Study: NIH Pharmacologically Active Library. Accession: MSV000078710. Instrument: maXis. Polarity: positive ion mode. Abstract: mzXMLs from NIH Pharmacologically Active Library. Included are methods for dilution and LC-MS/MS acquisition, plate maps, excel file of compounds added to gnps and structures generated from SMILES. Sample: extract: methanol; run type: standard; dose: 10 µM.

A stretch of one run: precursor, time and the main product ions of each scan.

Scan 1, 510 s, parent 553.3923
109.1019:19 122.0956:23 163.1523:15 226.9482:16 231.1350:14 251.1739:14 270.2694:16 288.9267:14 298.3528:14 299.3405:17 318.9485:16 344.2335:14 426.6639:17 478.5016:14 502.5543:17 509.3051:16 513.2833:15 513.4655:18 551.3607:28 551.4219:22 551.6268:21 553.3855:100

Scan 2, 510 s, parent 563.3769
135.0023:13 158.9605:13 162.0939:11 184.1155:13 193.1159:15 197.9780:13 226.9632:11 262.1837:11 288.2268:12 289.1544:15 321.0134:13 339.9560:12 348.8165:11 388.2398:13 395.3268:11 451.2342:11 493.2637:11 509.2242:11 522.3746:11 529.3239:14 561.3963:52 563.3784:100

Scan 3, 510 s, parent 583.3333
140.9494:15 215.1894:15 219.1722:13 225.9838:14 226.9572:13 262.1965:14 269.0961:13 291.9862:12 329.1663:16 424.4099:14 441.2234:30 442.2142:15 471.3062:16 487.2529:12 497.2739:100 497.3965:13 498.2865:49 499.2810:20 539.3300:22 540.3289:24 581.3605:19 583.3395:18

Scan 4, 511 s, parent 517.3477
109.1019:14 110.9788:19 148.1466:17 153.0706:14 161.1274:14 200.8701:14 219.2108:14 251.0465:100 252.0476:34 267.2025:16 302.0877:15 307.1060:71 308.1133:28 363.1703:55 364.1815:17 428.2151:15 474.3659:17 477.3355:23 514.2984:14 515.3992:19 515.4359:31 515.5161:14

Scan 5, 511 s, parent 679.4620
135.0046:13 150.1397:13 155.0691:13 162.1294:13 165.1515:13 196.9683:13 262.0580:16 270.9930:13 320.1439:14 320.8601:13 399.1348:22 495.2491:15 511.2548:16 525.8541:14 551.3398:23 557.4644:15 587.3801:13 607.3760:15 677.4351:19 677.4732:27 677.7862:13 679.4624:100

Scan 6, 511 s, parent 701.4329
122.0922:13 175.9682:12 185.1101:15 198.1769:12 212.2130:14 225.0423:13 226.9495:34 238.1191:14 264.9398:13 385.1636:13 408.7670:16 425.1893:13 443.3503:14 495.0290:14 521.4409:14 634.2132:13 645.3713:26 646.3769:23 649.9578:14 698.4445:12 699.5390:15 701.4255:100

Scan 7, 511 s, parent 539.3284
276.2374:4 385.1495:6 441.2188:33 442.2206:7 483.2590:5 497.2789:100 497.4587:6 498.2795:26 499.2814:13 516.2909:5 537.3178:5 537.3524:5 539.3287:5

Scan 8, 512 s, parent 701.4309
92.8781:9 123.1148:7 177.1107:7 186.0923:7 190.1624:7 226.9549:14 347.1792:7 364.8883:8 373.1810:6 555.4786:7 563.4910:10 585.3416:6 641.4111:7 648.3910:9 654.6904:9 657.6933:7 665.7928:7 698.4763:7 699.4413:10 699.5061:8 699.5861:7 701.4253:100

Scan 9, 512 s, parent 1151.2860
207.0356:31 214.8159:28 222.0844:27 224.0774:33 225.0548:32 226.0377:49 229.0128:27 273.6995:27 286.0179:30 299.0616:42 324.9910:32 341.0176:46 344.0231:31 355.0681:100 356.0700:85 357.0711:41 359.0235:73 360.0349:35 373.1617:34 429.0787:35 429.0862:28 1151.2759:78

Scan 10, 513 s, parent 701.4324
100.0510:6 118.8722:6 137.1313:5 198.9932:5 200.1234:7 226.9495:6 262.2483:5 295.1237:5 296.9180:5 299.2374:6 353.0821:5 355.1870:6 369.2163:6 374.2393:5 433.3087:6 456.2159:6 459.2007:5 582.5045:6 645.3683:7 685.4459:5 699.4848:13 701.4297:100

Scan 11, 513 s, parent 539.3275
107.0804:32 108.0774:52 173.8259:31 175.1456:36 177.0075:54 177.1082:32 199.0887:35 229.1937:32 285.8465:40 320.0516:32 349.2964:32 441.2122:87 461.3699:42 480.7555:43 497.2744:100 498.2834:56 501.3508:33 524.8829:34 537.3441:52 537.3889:100 537.4486:35 537.5017:38

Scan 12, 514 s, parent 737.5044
149.1368:17 156.9885:17 330.2544:16 445.2805:17 455.2981:18 456.3264:29 516.4269:18 526.2974:18 542.4456:20 558.3817:18 566.3723:20 567.3247:27 667.9417:25 679.4135:17 679.4515:28 690.4573:17 701.4281:74 719.4805:17 733.5651:16 735.5404:30 735.9818:17 737.4990:100

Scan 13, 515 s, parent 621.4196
90.9737:11 107.9697:11 129.9923:14 135.0717:11 140.9140:14 159.1227:12 203.9196:11 243.1267:11 311.3033:14 353.2502:13 372.2857:14 384.3594:11 397.2484:12 481.7244:13 507.0081:12 576.4387:12 577.4418:18 581.4622:11 619.3903:23 619.4371:15 619.9148:13 621.4180:100

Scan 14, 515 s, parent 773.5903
94.0665:36 110.0833:18 114.0144:19 219.1730:100 220.0632:22 226.9573:23 294.9320:19 355.0705:19 355.0968:19 378.8735:21 405.9752:21 438.1900:22 453.2758:19 479.2675:19 495.2682:20 535.3626:18 536.3392:18 566.2512:26 691.9062:20 694.0071:31 771.0259:23 773.5884:97

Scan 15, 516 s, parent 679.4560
191.1324:11 268.0490:11 343.0700:12 361.1576:24 389.2678:11 396.3443:11 399.1336:29 455.2028:25 456.1959:19 458.2070:12 511.2627:34 512.2514:15 513.1073:11 567.3242:19 568.3218:13 607.3921:18 623.3883:26 677.0956:13 677.4509:11 677.7911:13 677.9039:11 679.4609:100

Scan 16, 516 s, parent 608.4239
122.0965:32 179.8172:21 221.0810:29 227.1791:22 239.0921:27 240.0979:28 267.0038:27 281.0523:43 285.0072:22 287.0082:23 299.0601:37 299.8881:21 326.9744:22 355.0712:34 382.9363:21 400.9836:27 565.4602:23 605.4012:28 606.3699:56 606.3997:40 606.4066:43 608.4188:100

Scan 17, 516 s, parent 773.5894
153.0927:14 161.1349:16 163.1152:22 201.1637:16 212.2159:20 219.1738:100 220.1758:23 223.0697:15 257.1516:14 273.1169:15 274.1342:18 306.2041:15 341.0092:15 509.3315:15 511.3516:22 535.3216:18 669.4436:20 685.4294:16 702.4014:15 771.4559:17 771.5726:22 773.5820:74

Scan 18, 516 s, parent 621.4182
64.0224:9 109.0977:9 111.0375:9 122.1009:22 151.0776:13 158.9595:11 200.0922:9 205.0835:13 252.1368:10 311.2819:9 373.3153:9 429.2865:11 475.3372:9 493.3878:9 579.5102:10 581.4680:9 618.4348:9 619.2844:11 619.4036:24 619.4933:18 619.5330:10 621.4170:100

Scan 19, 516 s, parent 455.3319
140.1165:14 149.1317:15 159.1302:15 160.0529:15 161.1274:14 161.1451:18 163.1472:14 169.0827:16 217.0121:13 237.0637:15 240.1719:14 243.2041:19 271.2059:13 382.3679:15 410.3094:14 421.2544:14 422.0145:17 438.3481:14 439.3321:13 453.3199:25 453.3676:100 455.3309:44

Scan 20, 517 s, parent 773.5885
88.8637:16 122.0973:22 157.1280:17 199.0997:16 203.1373:17 203.1613:16 208.9580:15 219.1730:91 221.1806:16 223.0523:16 228.9946:16 232.1618:18 234.1036:26 303.1771:25 455.2966:20 455.3026:24 536.3333:17 552.3306:20 591.3564:16 715.5211:18 719.0658:16 773.5830:100

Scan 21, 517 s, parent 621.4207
107.0802:22 114.9620:19 117.0908:22 135.1226:21 158.9595:18 165.0901:18 197.9779:22 198.9733:18 271.1437:18 272.1934:20 326.2442:22 326.9096:23 372.1204:19 403.2887:20 427.2560:19 456.1984:20 475.3069:18 512.2421:19 518.3050:20 618.4399:30 619.3784:37 621.4127:100

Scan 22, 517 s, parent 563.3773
116.0700:9 146.0778:11 177.1689:11 180.1109:12 188.1367:10 244.1424:10 267.1830:10 282.2800:10 283.2677:10 305.2402:9 338.7680:10 349.1696:10 385.1440:9 456.6703:9 465.2249:12 523.4003:10 545.2856:12 560.3840:17 560.8669:14 561.3965:19 561.8525:11 563.3775:100

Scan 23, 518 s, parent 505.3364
80.0594:20 107.0864:21 158.9645:19 159.1126:19 164.1095:19 184.8887:25 203.1869:20 217.0825:19 225.0900:22 243.1111:21 256.2747:21 265.9806:19 397.3831:25 405.1974:23 413.2456:23 421.2258:19 454.1050:19 457.3256:20 461.2924:20 498.0668:20 503.4250:24 505.3338:100

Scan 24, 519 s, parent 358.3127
46.0001:15 116.9918:12 119.0849:14 146.0923:12 174.0965:11 175.0587:13 177.1213:9 188.1041:14 230.1484:13 231.1593:24 258.1832:9 268.2901:12 302.1561:11 327.2410:17 328.2319:16 328.2595:19 329.2495:11 342.2823:34 343.2733:11 343.2991:26 356.2980:15 358.3082:100

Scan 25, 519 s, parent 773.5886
158.9722:11 167.0610:13 169.0648:11 189.0525:11 189.1066:11 199.0942:10 203.1501:13 219.1727:83 220.1745:23 266.9997:17 281.0544:19 285.0041:12 299.0618:12 355.0682:12 360.0232:11 394.7059:10 432.3851:10 436.1469:11 453.2914:16 505.3201:10 772.0129:12 773.5863:100

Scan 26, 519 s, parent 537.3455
126.0091:48 128.8263:56 158.1477:42 169.0989:48 172.8615:39 178.0496:42 205.1949:47 260.2152:51 271.1570:42 286.1055:40 296.1913:42 318.7901:54 323.0529:43 331.1518:44 348.1961:44 418.2740:47 426.7997:44 495.3511:55 534.4690:40 535.2546:52 535.3369:56 537.3398:100

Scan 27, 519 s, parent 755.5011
108.0836:100 131.0701:66 135.1134:53 169.0208:56 172.1131:82 173.0840:56 173.1065:49 174.9375:47 175.1226:68 225.0499:56 265.9698:53 301.1269:61 331.1373:54 331.1736:53 341.0212:54 439.3950:49 603.8901:56 711.3802:98 734.4597:49 749.6454:50 752.9804:52 755.5025:74

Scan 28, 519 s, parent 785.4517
112.1266:16 122.0969:40 137.1080:21 177.1240:16 198.1290:22 199.1268:21 226.9480:17 265.9613:22 365.2154:18 387.2641:18 417.2610:16 551.3258:16 608.4227:16 610.4077:15 613.4454:16 716.3897:17 730.4199:31 736.1759:18 741.6888:19 782.1841:19 783.1853:20 785.4529:100

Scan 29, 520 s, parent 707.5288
107.0763:7 122.0977:100 123.0966:12 146.8294:6 293.1371:7 306.1317:7 362.1873:7 393.2246:6 408.7753:6 418.2479:15 474.3144:33 475.3158:9 476.3041:10 513.9919:6 530.3796:38 579.9709:8 586.4410:26 658.4340:7 662.4593:6 663.4464:9 669.4308:12 705.4796:8

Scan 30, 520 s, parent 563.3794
134.0560:11 135.0718:9 151.1487:11 158.9620:11 168.8941:8 171.0867:9 217.0944:9 220.1726:13 226.9526:17 358.1187:10 395.1598:17 395.1925:10 430.4011:17 495.4368:10 507.3131:8 515.0483:9 517.3046:11 524.4086:9 541.2873:11 559.8923:10 561.3983:18 563.3746:100

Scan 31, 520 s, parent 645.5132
133.0853:5 164.1071:6 213.0751:4 256.9189:6 380.0717:5 415.2309:5 423.2138:5 425.2101:4 438.7946:5 474.3012:5 479.2859:6 511.4322:4 540.3986:5 549.2344:5 589.3357:7 605.4171:5 608.2609:5 608.4181:100 609.4220:13 641.4366:7 642.8929:5 643.4315:6

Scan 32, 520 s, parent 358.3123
105.9240:53 107.0845:53 107.9678:66 138.8310:59 171.0946:55 175.1509:64 232.1620:84 245.1793:58 247.1278:50 249.0086:70 250.1626:70 258.1870:73 268.3035:62 269.3020:66 273.2487:56 326.1655:50 329.1701:56 340.1912:67 342.2773:100 343.2791:62 346.2899:59 356.3507:69

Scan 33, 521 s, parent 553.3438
227.0654:4 239.2939:5 313.1841:6 389.2525:4 431.4794:5 441.2135:28 442.2235:9 444.0089:4 497.2769:100 498.2824:34 550.6255:5 551.3484:5 551.4131:11 551.6295:9

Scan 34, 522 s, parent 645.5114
262.1226:4 418.2388:4 474.2406:4 474.3093:7 478.5194:4 530.3707:5 586.4596:7 608.4186:100 609.4244:13

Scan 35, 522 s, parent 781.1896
122.0973:75 194.1125:34 207.0254:30 216.1775:31 285.0193:31 286.0316:37 325.9858:34 341.0287:37 355.0622:30 357.0677:35 375.0945:33 458.3481:29 474.3153:34 583.4944:36 608.4278:34 665.4338:33 736.2301:34 778.5495:30 778.7469:32 779.5267:100 779.5883:32 781.1912:97

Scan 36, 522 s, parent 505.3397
105.0695:65 109.1186:54 111.1173:72 134.1044:76 159.0852:56 184.8943:100 187.1201:54 194.9208:57 230.1649:71 238.1254:67 250.1846:72 252.8803:61 279.9781:72 301.2134:56 366.2774:71 395.1728:60 430.3639:61 466.3190:62 467.3213:61 476.7404:61 503.3853:64 503.4282:89

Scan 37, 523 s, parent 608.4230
147.0641:4 149.0453:3 167.0514:1 221.0841:4 239.0934:2 240.0984:1 266.9982:2 281.0507:3 282.0560:1 283.0374:1 285.0097:5 286.0094:2 299.0633:3 326.9644:1 344.9798:1 355.0703:6 356.0605:1 357.0670:1 400.9900:1 401.9855:2 606.8944:1 608.4186:100

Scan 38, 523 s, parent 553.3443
149.1295:5 155.0718:9 156.0747:5 201.0113:5 219.1167:5 298.3428:5 308.0986:4 312.3261:5 350.2084:4 371.7217:5 397.4273:5 441.2157:44 442.2230:11 497.2787:100 497.4325:5 498.2823:35 499.2889:16 510.3571:5 510.4363:5 550.6285:9 551.3556:14 551.4099:14

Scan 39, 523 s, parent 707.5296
106.0638:7 107.0742:6 122.0981:100 123.0936:20 124.0862:6 176.1380:7 226.9581:6 265.9515:7 289.1029:6 306.3369:6 362.1884:9 418.2498:16 474.3116:20 479.2686:7 530.3743:25 531.3879:8 586.4260:12 588.4327:8 604.8984:7 663.9203:6 670.8563:8 705.5447:8

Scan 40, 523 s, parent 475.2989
95.0816:25 119.0828:27 155.0891:28 159.1229:27 161.1377:32 163.1677:24 166.0891:27 207.2013:24 208.1592:25 213.1246:27 235.9041:27 240.9965:27 251.0505:100 252.0460:25 294.1364:28 307.1062:65 323.2606:32 363.1731:46 364.1910:28 455.4384:25 472.8115:30 473.3796:25

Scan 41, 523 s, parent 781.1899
97.0754:14 122.0945:13 149.0396:14 150.0545:14 151.0481:13 166.0994:15 209.0130:13 223.0661:21 267.9878:17 268.9527:14 272.9812:16 283.0464:29 299.0632:17 305.0285:14 356.0655:16 357.0645:28 373.1009:15 694.0007:15 695.2247:14 744.5214:14 779.4915:14 781.1833:100

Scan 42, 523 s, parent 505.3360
91.0554:24 107.0845:23 117.0371:24 129.9901:18 133.8994:21 135.1181:21 137.8502:19 149.0736:19 164.1174:24 228.2907:21 243.1176:21 266.1173:19 284.2202:20 285.1403:24 338.2046:21 393.3037:19 405.9836:18 434.3576:23 465.3108:36 503.4167:30 503.4565:19 505.3378:100

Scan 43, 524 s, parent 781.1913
93.1277:12 123.0972:13 149.0469:20 225.0347:24 225.0587:14 267.0042:16 268.0026:15 284.0442:16 285.0137:27 288.0480:14 299.0574:19 299.0807:17 300.0597:25 308.0881:13 355.0731:36 356.0719:24 357.0637:13 358.0755:18 445.1252:16 778.5757:26 778.8661:13 781.1845:100

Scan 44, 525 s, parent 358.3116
90.8713:5 174.0927:8 174.1265:8 176.0318:5 202.1188:7 216.1571:5 230.1476:7 231.1564:8 231.9468:7 270.8262:5 299.1513:6 302.2056:6 310.9417:5 312.2451:5 317.1634:5 318.7888:6 326.2451:7 329.2701:7 342.2780:41 343.2860:23 344.2850:9 358.3100:100

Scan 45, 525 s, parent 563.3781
129.9859:12 145.1006:11 148.0765:11 168.0106:11 246.2245:15 282.2139:14 293.2053:11 300.1918:14 310.3138:13 311.6932:14 331.2099:11 415.0038:11 433.2714:12 466.2433:11 487.3456:13 496.3809:11 519.3461:13 543.4705:12 549.1785:12 560.3958:13 561.3992:43 563.3752:100

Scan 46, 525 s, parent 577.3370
220.0663:20 222.1231:23 223.9541:20 224.9514:36 224.9828:20 225.2486:23 240.9588:100 242.9593:63 278.7673:21 300.1884:22 312.2029:20 409.1403:52 411.1555:29 412.1423:39 471.8555:20 509.4133:23 523.2972:23 537.3477:39 538.3279:20 538.3781:22 539.4276:22 575.3689:29

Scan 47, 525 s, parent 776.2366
207.0315:24 209.0341:15 219.1773:23 223.0622:29 225.0468:24 266.9960:25 281.0508:49 282.0577:15 285.0166:22 287.0059:25 297.0856:15 299.0663:49 301.0525:17 341.0168:26 342.0167:17 343.0156:15 355.0699:100 356.0715:24 359.0313:30 371.0997:21 773.5813:32 774.5774:17

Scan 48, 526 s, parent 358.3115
64.9415:5 144.9806:6 148.1127:5 150.0861:5 168.0827:5 203.1104:6 208.1074:5 216.1306:5 232.1740:6 245.1729:8 258.0685:5 258.1822:5 258.2572:5 270.2073:6 286.2334:6 328.2652:11 330.2722:5 342.2778:27 343.2807:14 344.2910:5 344.3333:5 358.3102:100

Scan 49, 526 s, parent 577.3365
76.0905:10 95.0505:9 103.0574:11 143.8326:11 168.9410:27 170.9346:16 198.9495:10 222.9461:25 240.9596:100 242.9559:52 259.9680:10 276.0125:11 321.2738:11 409.1349:13 411.1436:10 535.4017:15 537.3478:18 537.4061:12 575.3669:12 575.4305:14 575.5204:16 577.3320:12

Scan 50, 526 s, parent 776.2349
147.0670:25 149.0472:37 219.1756:30 223.0626:29 224.0649:27 225.0436:27 239.0999:24 281.0520:38 285.0058:25 297.0843:22 299.0612:23 300.0528:23 341.0188:35 355.0684:100 356.0646:23 357.0632:27 359.0264:40 360.0232:26 429.0916:24 430.0934:23 773.5836:48 774.5853:31

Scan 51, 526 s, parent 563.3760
165.1720:9 183.1123:11 218.1513:13 232.0497:9 243.0801:11 260.8512:11 268.3001:9 297.0687:8 328.3327:10 361.2930:9 502.4160:9 512.2018:8 520.6595:9 521.3763:12 522.2639:9 537.4505:10 560.3582:9 560.4888:15 561.3570:9 561.3972:28 561.4754:13 563.3747:100

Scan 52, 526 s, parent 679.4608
122.0969:16 184.1129:12 207.1180:12 233.0665:12 245.0203:13 259.2368:11 261.0666:14 399.1428:12 455.1717:17 456.2028:12 493.2372:11 495.2615:12 504.7385:15 513.2879:12 537.3893:26 538.3934:12 551.3350:17 636.5260:12 676.4542:16 677.4724:23 677.5842:12 679.4624:100

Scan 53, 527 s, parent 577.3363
168.9374:49 170.9356:13 186.9441:23 188.9493:13 194.9622:14 198.9536:14 222.9484:17 235.8792:17 240.9617:100 242.9573:51 387.9455:13 409.1420:30 409.3222:14 411.1470:29 413.1469:15 468.8075:13 469.2169:17 488.3251:15 523.1508:15 553.4114:13 575.4052:32 577.3279:55

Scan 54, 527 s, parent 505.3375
108.0814:20 135.1295:22 144.0546:19 177.1291:20 228.1340:18 254.2046:17 254.2459:17 266.1948:17 268.1597:21 276.2670:20 308.1959:19 332.3949:18 346.1006:18 391.2217:17 426.6842:18 448.2667:17 466.3208:17 476.2618:21 499.9606:17 502.4067:29 503.4248:24 505.3331:100

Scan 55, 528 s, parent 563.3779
84.1127:13 109.0686:13 123.1124:13 155.0368:11 155.0641:10 188.0575:12 199.1558:12 236.2829:11 259.1533:11 282.2923:24 310.3064:12 320.1829:11 324.3273:13 431.3176:11 477.4526:12 523.3882:16 524.3396:11 560.5038:11 561.3926:20 561.4327:15 561.4763:11 563.3759:100

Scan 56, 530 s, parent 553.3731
93.8589:28 104.9695:27 122.0959:61 158.1051:35 159.1127:24 174.1539:34 232.2105:32 263.1950:28 313.1795:27 315.1743:24 315.2627:34 370.1728:25 411.7785:30 416.9317:26 483.1802:30 489.3993:28 507.2726:26 533.8256:30 535.4822:25 550.6356:100 551.3547:91 551.6282:81

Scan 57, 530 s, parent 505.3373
83.9504:15 107.0906:17 143.0817:16 166.1660:14 179.1787:34 187.1227:16 196.1202:18 204.0845:20 216.2038:14 217.1500:18 331.1663:15 381.1977:17 389.4095:17 395.0737:14 422.2111:15 464.3069:15 465.3163:20 489.2364:15 492.4597:15 503.2953:15 503.4198:23 505.3334:100

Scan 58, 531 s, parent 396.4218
116.1065:8 121.1023:11 128.1156:10 130.1581:20 131.1657:11 153.0484:9 157.1031:8 172.1712:9 186.1899:8 198.0984:8 212.0188:8 221.1303:11 232.2164:8 284.2936:16 299.1717:9 310.2539:8 321.2344:8 336.1320:8 340.3553:19 341.3665:17 379.2880:10 396.4192:100

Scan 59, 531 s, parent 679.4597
122.1031:10 137.1219:10 165.0773:10 194.0796:10 216.9886:9 244.1673:10 409.1895:10 453.1937:10 455.1940:12 457.2107:10 496.2759:12 498.1423:9 510.2666:9 511.2593:10 567.3107:17 633.5065:10 676.4642:23 676.5638:12 677.3630:11 677.4437:12 677.4595:11 679.4592:100

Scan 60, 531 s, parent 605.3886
109.0395:19 122.0878:15 136.0565:14 179.0974:15 227.1731:19 271.1076:14 299.2164:17 381.2519:14 438.7567:16 471.3536:16 495.5161:15 510.6038:21 519.4022:17 537.3951:100 538.4046:51 539.4223:17 540.3889:16 568.8657:16 569.3311:14 602.3550:17 603.3940:24 603.5181:15
